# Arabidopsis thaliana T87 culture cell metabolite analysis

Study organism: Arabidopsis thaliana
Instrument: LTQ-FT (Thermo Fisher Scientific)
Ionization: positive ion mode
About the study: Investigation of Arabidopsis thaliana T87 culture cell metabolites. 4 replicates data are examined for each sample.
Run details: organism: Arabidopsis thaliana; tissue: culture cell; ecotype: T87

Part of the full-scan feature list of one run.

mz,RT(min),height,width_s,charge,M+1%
1143.371,33.81,4.9e4,13,-,-
987.915,33.81,3.2e4,12,-,-
987.638,33.81,2.4e4,8,-,-
944.569,33.84,4.4e4,7,-,-
944.698,33.85,3.0e4,24,-,-
944.874,33.87,5.3e4,4,-,-
987.777,33.87,5.1e4,17,-,-
1035.671,33.87,2.4e4,8,-,-
1034.720,33.88,4.6e4,6,-,-
946.130,33.88,2.0e4,6,-,-
835.849,33.90,4.5e4,14,-,-
1086.203,33.90,3.3e4,15,-,-
944.740,33.90,2.3e4,7,-,-
1143.475,33.95,1.8e4,7,-,-
987.817,33.98,3.1e4,6,-,-
905.378,33.98,2.8e4,11,-,-
1143.581,33.99,2.4e4,6,-,-
1035.380,34.01,4.9e4,6,-,-
987.548,34.01,4.0e4,17,-,-
1034.573,34.02,3.3e4,9,-,-
869.162,34.04,2.4e4,6,-,-
944.918,34.05,5.2e4,7,-,-
1034.717,34.05,4.1e4,9,-,-
1143.265,34.05,3.9e4,17,-,-
1034.478,34.07,3.1e4,12,-,-
266.232,34.08,2.2e4,84,-,-
869.763,34.10,2.7e4,10,-,-
1087.006,34.11,2.0e4,6,-,-
1036.242,34.13,2.8e4,6,-,-
1086.305,34.13,2.3e4,19,-,-
905.917,34.16,3.7e4,10,-,-
869.244,34.16,3.2e4,7,-,-
905.463,34.18,3.8e4,5,-,-
249.207,34.18,1.7e4,6,-,-
988.455,34.22,3.8e4,8,-,-
905.336,34.22,3.2e4,16,-,-
988.046,34.22,2.1e4,7,-,-
987.776,34.24,3.2e4,12,-,-
1034.762,34.24,2.4e4,5,-,-
1086.403,34.28,4.6e4,11,-,-
